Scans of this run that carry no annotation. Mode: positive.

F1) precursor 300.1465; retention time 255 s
175.8797:2 194.0755:7 196.2465:7 239.3019:41 240.0265:4 254.2022:19 255.1732:7 259.1394:5 268.2773:100 273.3102:12

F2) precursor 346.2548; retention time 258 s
169.2085:5 200.2323:29 240.2533:4 264.1931:9 285.2499:100 301.0193:11 301.8103:3 305.1905:4 311.1753:2 328.3411:70 329.1294:13

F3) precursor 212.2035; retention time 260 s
72.0806:100 110.1273:7 130.0166:15 154.1513:24 166.1241:8 167.0832:12 179.1814:55 195.1984:73

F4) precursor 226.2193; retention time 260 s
72.0864:100 100.1138:25 123.1139:6 136.1146:71 137.1626:7 141.1825:9 150.1823:57 151.1765:29 154.1755:30 155.1522:40 156.1680:9 167.1233:99 170.1516:43 192.1840:95 193.1997:73 208.1948:69

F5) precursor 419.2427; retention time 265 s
71.0486:2 113.0804:23 133.0890:15 149.0355:32 154.9497:14 213.1924:30 218.1577:3 222.8840:8 235.1877:8 271.2815:10 275.2267:88 283.2936:12 293.2365:61 299.1305:7 319.3625:18 331.3803:10 335.2424:17 337.2157:33 347.4004:27 351.2137:13 359.0632:13 361.2318:9 362.0406:3 375.1484:9 378.2769:15 383.4114:23 401.3322:59 402.3320:100

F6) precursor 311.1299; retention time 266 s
107.0906:5 123.0128:7 135.1660:4 142.9096:61 149.1179:15 150.0299:4 151.1066:4 165.1607:12 178.0604:7 181.0450:13 195.0867:9 204.9916:11 209.0867:8 213.1761:6 219.2737:6 226.0262:4 227.0482:3 229.1019:12 235.2486:3 237.2656:9 239.2833:11 250.1364:3 251.2274:11 257.3117:5 265.1548:12 283.0863:5 292.3112:3 293.2694:100

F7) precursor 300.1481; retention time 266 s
96.0398:1 99.9045:1 122.0919:1 222.0959:1 268.2642:1 300.1461:100

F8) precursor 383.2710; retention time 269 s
117.1353:100 145.0594:7 149.1598:9 165.1715:5 169.0493:2 172.9969:6 178.9991:4 184.2042:2 218.8375:2 232.1212:3 233.2337:2 239.2162:3 249.0937:4 265.2643:10 269.1994:5 297.3427:5 300.9833:3 306.9880:5 309.3676:8 321.2717:12 323.2476:3 324.3292:6 325.1890:76 326.0482:4 341.0893:3 351.1299:10 367.4200:5

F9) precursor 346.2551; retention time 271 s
91.0215:15 112.9868:15 118.0790:22 119.0688:19 130.0160:25 157.1472:21 164.8434:30 177.9677:11 200.1146:20 211.9142:12 226.2195:10 229.0941:34 230.2806:10 239.1961:24 254.2798:27 260.9788:10 263.1314:23 264.1254:85 285.3322:36 286.2502:7 290.8245:13 298.3569:8 304.3645:20 305.1830:19 321.2661:17 323.0672:28 327.3441:10 328.2811:100

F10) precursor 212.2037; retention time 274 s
86.0913:40 109.1236:4 123.1428:17 126.0244:4 136.1017:100 138.1479:7 139.1642:15 140.1546:13 150.0862:15 152.0845:24 153.1212:18 169.1969:17 177.1707:7 178.2307:26 179.0190:38 194.2387:11 195.1929:57

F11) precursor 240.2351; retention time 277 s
126.0848:10 178.0632:36 180.2197:16 182.1329:8 208.2661:30 223.2034:100

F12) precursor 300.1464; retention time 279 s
159.0552:1 212.2646:1 239.2499:3 268.2640:2 300.1463:100

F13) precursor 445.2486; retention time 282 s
104.0943:3 128.9661:7 164.8930:4 193.1262:4 203.0592:10 243.2584:6 249.0876:3 262.9179:5 265.1713:5 287.3207:3 297.2527:4 307.0606:8 325.2298:16 327.0786:3 329.0930:5 340.9558:8 363.0146:24 369.2355:8 381.4359:4 384.0355:4 385.2063:30 385.9372:4 387.2505:18 404.2695:5 427.3170:24 428.4317:28 429.0674:100 436.7264:5

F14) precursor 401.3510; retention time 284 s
123.1665:4 159.0608:11 199.1185:13 218.9947:100 245.2222:19 257.2348:3 273.1611:3 285.1873:3 287.0332:7 287.7477:12 296.2400:2 301.2299:20 313.2001:13 319.3582:3 341.2577:13 343.2242:68 344.0247:10 347.9475:3 355.3348:23 356.3277:15 359.3636:11 360.2771:3 363.2949:10 373.7050:3 375.2610:4 383.3320:41 384.0815:23

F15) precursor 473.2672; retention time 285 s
112.9938:8 129.0135:15 154.0522:6 208.1272:6 240.9399:100 276.9272:10 279.2025:12 303.2364:10 315.2027:19 344.0789:8 352.3116:6 355.1051:16 371.2744:24 391.2029:25 393.2633:19 398.2946:10 400.3831:47 404.9531:16 412.2578:8 412.9263:6 414.7955:9 417.2945:15 428.9254:52 435.0994:7 437.1654:34 441.1908:23 455.0456:90 456.3112:29

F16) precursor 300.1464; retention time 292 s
90.0562:1 187.9952:1 209.0891:1 239.2234:1 268.0772:1 268.2660:2 282.2442:1 300.1463:100

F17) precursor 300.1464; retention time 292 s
90.1118:18 99.1009:7 109.0742:3 156.1818:5 199.8730:3 202.8101:2 238.1838:38 239.2451:19 243.0688:4 256.1737:4 264.7096:10 282.3413:100 283.3094:8 283.9857:6

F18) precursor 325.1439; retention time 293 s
142.9394:100 223.0779:3 233.0625:4 264.2336:60 325.1435:77

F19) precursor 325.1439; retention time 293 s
142.9113:15 175.1168:3 233.0279:6 264.2445:100 265.2137:4 279.1802:27 307.3138:4 308.2962:6

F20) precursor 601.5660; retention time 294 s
134.9973:5 221.1060:4 240.1865:5 240.8558:6 301.2650:100 317.7645:5 325.1966:10 341.9232:5 357.2357:4 358.9728:6 401.8574:6 455.2234:4 469.2711:6 473.2545:6 487.2722:5 507.2772:10 509.5734:8 516.1424:4 518.8835:8 520.3975:4 539.4440:7 541.0237:7 543.2609:4 545.6494:9 556.8926:6 575.5532:17 583.5455:11 584.4151:22

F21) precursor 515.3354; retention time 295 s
251.8064:11 273.3431:9 300.9739:22 325.2855:10 330.3797:14 339.3157:12 357.1386:14 371.1284:14 373.2045:11 375.8464:8 377.3806:99 389.3272:11 397.1432:11 420.2153:11 430.9774:14 433.0978:11 439.8381:9 441.1090:15 442.3220:12 454.2759:9 456.2014:13 457.3625:14 468.4419:19 480.3558:12 496.7324:100 497.6510:9 498.4727:31 504.0918:12

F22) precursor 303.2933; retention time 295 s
240.2993:18 241.2764:50 242.2616:100

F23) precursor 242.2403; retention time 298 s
142.1284:23 168.9970:8 183.1696:19 184.0039:28 200.0461:18 207.2492:24 224.2621:100 225.0541:10 227.1984:26

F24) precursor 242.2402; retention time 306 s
58.0306:15 86.0414:33 87.0895:24 102.1300:4 113.1507:4 181.1042:5 182.1981:6 183.2169:37 196.1851:15 197.2058:17 200.1280:12 207.1107:35 212.2313:10 224.2072:100 225.2583:71

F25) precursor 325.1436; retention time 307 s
140.1150:5 142.9084:100 152.1908:3 166.9543:3 205.2326:3 210.2082:4 241.1315:2 262.3061:26 263.2485:80 264.2920:42 290.3163:3 307.3330:23

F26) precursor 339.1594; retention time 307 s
95.0862:3 98.8919:2 109.1019:2 110.0289:2 133.1667:2 142.9395:59 149.9624:2 197.1908:2 214.0335:2 230.9843:2 265.1078:2 265.2535:5 339.1597:100

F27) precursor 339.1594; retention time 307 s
95.1163:10 109.1497:11 111.0598:11 113.0851:11 114.0994:11 137.0337:8 142.9366:75 152.9561:4 163.1698:8 177.1599:5 183.0796:3 237.1495:6 247.3108:49 263.2384:23 264.1354:4 265.2368:100 269.2860:9 278.1714:41 279.0699:9 281.3073:11 283.3524:16 291.1192:4 297.2549:6 303.3674:6 304.2412:6 320.3885:23 321.2988:93 322.3365:7

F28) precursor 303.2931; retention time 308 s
124.9632:2 156.9673:5 240.2320:16 241.2368:29 242.2403:100 265.7355:4 303.2939:16

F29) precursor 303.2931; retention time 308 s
240.2419:25 241.2060:79 242.2180:100

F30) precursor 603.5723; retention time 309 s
135.1095:14 151.1795:13 181.1479:22 189.1963:10 247.2266:10 265.3002:72 301.2423:22 303.3275:22 321.3428:22 325.2235:10 361.0989:26 374.9987:10 393.4480:13 421.0459:18 422.2215:18 450.9163:14 465.4707:41 521.0790:22 525.3480:13 529.6005:18 543.1121:22 546.3488:17 547.6140:11 560.1972:15 561.9875:15 585.3038:28 586.4152:100 587.5672:24

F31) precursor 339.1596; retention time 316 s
95.0857:3 135.1170:2 142.9394:100 265.2545:2 339.1594:72

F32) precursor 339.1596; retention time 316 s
83.9892:6 95.1212:15 107.0931:13 113.0921:5 121.0546:15 123.1413:5 138.1397:3 142.9016:100 213.1950:12 218.2292:4 222.0855:4 225.2028:4 247.2786:24 251.2037:5 267.2316:13 269.3351:7 275.3228:3 278.1756:4 279.3125:9 280.2829:6 281.2465:7 283.2572:12 294.2371:4 296.3238:6 302.2726:5 303.2616:7 311.0938:3 322.3294:23

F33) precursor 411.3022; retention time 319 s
117.0716:100 165.1472:8 211.0535:4 239.2406:4 251.2654:2 271.2516:6 286.2409:4 295.3032:2 296.3064:8 297.3344:2 299.2604:3 307.3779:7 308.2997:15 329.1292:16 351.3322:7 353.2841:20 357.3695:5 369.3350:3 375.3849:4 393.3356:13 394.3018:12 402.1628:3

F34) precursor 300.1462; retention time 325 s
105.0276:1 141.0127:1 186.0543:1 286.9353:1 300.1462:100

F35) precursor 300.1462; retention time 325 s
95.1043:8 130.1457:4 147.1725:14 199.0565:14 205.1013:5 211.2079:17 226.0634:24 232.1472:22 240.2215:100 241.1706:17 253.2688:24

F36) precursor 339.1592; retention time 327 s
95.0860:2 97.1016:3 135.1177:2 142.9394:100 265.2551:3 339.1593:71

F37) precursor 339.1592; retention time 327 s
81.0976:4 95.0906:14 97.0781:11 102.0957:4 107.1050:6 111.0980:5 125.0730:2 129.1496:5 137.1671:3 139.1062:2 141.1123:2 142.8390:100 149.0892:3 153.1320:3 179.1126:5 185.2304:6 226.2596:6 265.3244:66 269.2017:5 277.3477:4 278.3053:6 279.3151:6 283.2132:10 293.3380:3 303.3620:18 307.1350:3 321.2878:57 322.3616:22

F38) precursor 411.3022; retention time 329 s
117.0844:100 165.1101:4 175.1653:2 238.8920:4 323.2324:5 328.3438:3 329.0568:7 353.3159:10 367.3770:2 393.3536:11 394.3074:2

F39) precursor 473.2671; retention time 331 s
156.8770:53 164.9303:12 179.1857:12 202.9589:7 240.9055:87 242.1227:18 256.0533:12 266.9583:7 285.2301:12 315.2597:7 337.4189:10 339.3701:12 341.1246:12 355.4202:8 371.2140:11 373.2752:19 385.4415:6 388.0956:8 390.9177:7 391.6763:23 405.0142:43 413.2549:100 415.2375:16 431.3706:21 441.2061:7 442.4457:14 455.3220:53 456.4512:65

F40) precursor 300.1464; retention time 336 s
115.0064:1 139.1627:1 178.1179:1 185.1472:1 197.0490:1 214.9049:1 240.2365:1 268.2661:2 282.2454:1 300.1463:100

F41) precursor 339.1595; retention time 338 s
81.0978:2 109.0759:5 111.1131:3 125.0170:4 142.8795:100 149.1343:2 209.1895:3 247.1939:9 257.2502:3 294.8288:3 298.2972:2 304.3701:3 307.1200:3 309.2483:3 310.2970:4 321.3719:24

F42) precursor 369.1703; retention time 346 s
88.0682:5 106.9693:4 142.9967:10 161.1792:8 199.1714:5 203.0353:5 215.1879:3 237.1237:10 239.1808:3 240.2786:8 249.1841:3 257.0283:5 261.1165:3 267.1627:8 281.1014:4 287.2762:4 289.2330:23 295.1676:18 306.2830:7 309.3094:100 310.2938:21 323.3814:7 326.9382:25 333.3430:4 350.3705:11 351.3160:31 352.3243:6 360.2004:7

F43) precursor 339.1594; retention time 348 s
95.0817:9 97.1272:5 99.0794:3 107.0937:4 109.0788:12 128.1674:2 135.1130:8 137.1181:3 142.8936:100 149.1767:3 151.1721:6 167.1715:6 193.1808:2 208.1492:3 233.1813:2 265.2873:33 278.2773:4 279.2958:12 280.2241:2 303.2857:11 304.2950:8 321.3214:64 322.3596:5

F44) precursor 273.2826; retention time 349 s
241.2368:18 242.2400:100 256.2559:16 273.2823:84

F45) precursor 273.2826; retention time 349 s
241.1962:28 242.2141:100 255.3065:3 256.2136:35

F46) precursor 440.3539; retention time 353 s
146.1102:19 171.2236:6 200.2167:5 225.0371:4 238.9066:5 240.1775:5 270.8575:3 287.0006:8 296.2765:14 297.3209:3 299.3484:4 312.3566:6 335.9778:11 340.2965:20 347.1991:3 352.3923:4 355.2394:15 358.2906:5 380.2234:26 381.4291:10 395.3216:5 399.1675:49 405.6765:6 417.0700:12 421.4538:11 422.2509:13 423.3539:100 432.1046:12

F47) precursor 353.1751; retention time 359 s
135.1795:2 142.8702:100 165.0857:3 181.1874:3 207.1100:5 221.2630:3 227.1134:3 237.1670:3 270.9290:3 279.3143:3 281.2771:11 292.2238:2 293.0728:2 324.3637:6 335.3544:17 336.2152:5

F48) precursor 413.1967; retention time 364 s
121.0483:3 164.8786:11 188.9468:3 202.9705:4 221.1297:8 225.1812:6 239.0939:5 255.2449:15 257.2572:8 269.3140:14 273.2973:4 300.8924:4 313.1523:17 326.2953:3 328.0802:5 331.1934:3 337.3542:3 353.1729:100 353.8820:12 355.3524:21 357.3395:8 365.2617:4 370.4250:4 372.3228:44 381.3502:7 394.6528:10 395.3678:18 396.2859:16

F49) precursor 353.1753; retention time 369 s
142.8737:100 147.1131:2 165.1592:4 235.0735:4 261.1005:5 279.2503:14 281.2818:8 282.3333:3 317.3079:5 324.3373:3 325.2053:3 335.2478:34

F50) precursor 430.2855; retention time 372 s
119.0865:26 161.1892:24 215.2420:17 218.9793:87 219.9232:47 220.8800:48 296.3155:14 324.2831:15 326.1706:16 341.9717:100 343.1589:45 344.7573:13 348.9611:36 350.2160:15 351.1794:29 352.3484:28 356.1403:17 369.4295:41 370.2280:56 371.3831:44 372.3207:87 377.2500:53 383.1221:59 384.2722:30 386.9797:17 389.1409:31 412.7049:82 413.3321:72

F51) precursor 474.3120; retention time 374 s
119.0362:8 164.9595:9 166.0993:10 226.8177:15 227.8553:19 253.1730:10 264.0193:16 264.8992:20 287.2029:13 321.2668:11 354.1620:26 367.2769:18 385.3463:10 387.2012:15 388.3576:16 393.1858:49 394.4189:10 395.6653:8 412.3238:26 414.3855:91 415.3067:56 416.3777:18 419.0989:16 438.5213:9 440.1823:8 456.3822:74 457.3826:100 465.2623:33

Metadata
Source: Homo sapiens
Acquired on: LTQ Orbitrap Velos
Time: 48 h
Material: cells
Strain: HEK293T
Treatment: viral protein orf7a plasmid
Title: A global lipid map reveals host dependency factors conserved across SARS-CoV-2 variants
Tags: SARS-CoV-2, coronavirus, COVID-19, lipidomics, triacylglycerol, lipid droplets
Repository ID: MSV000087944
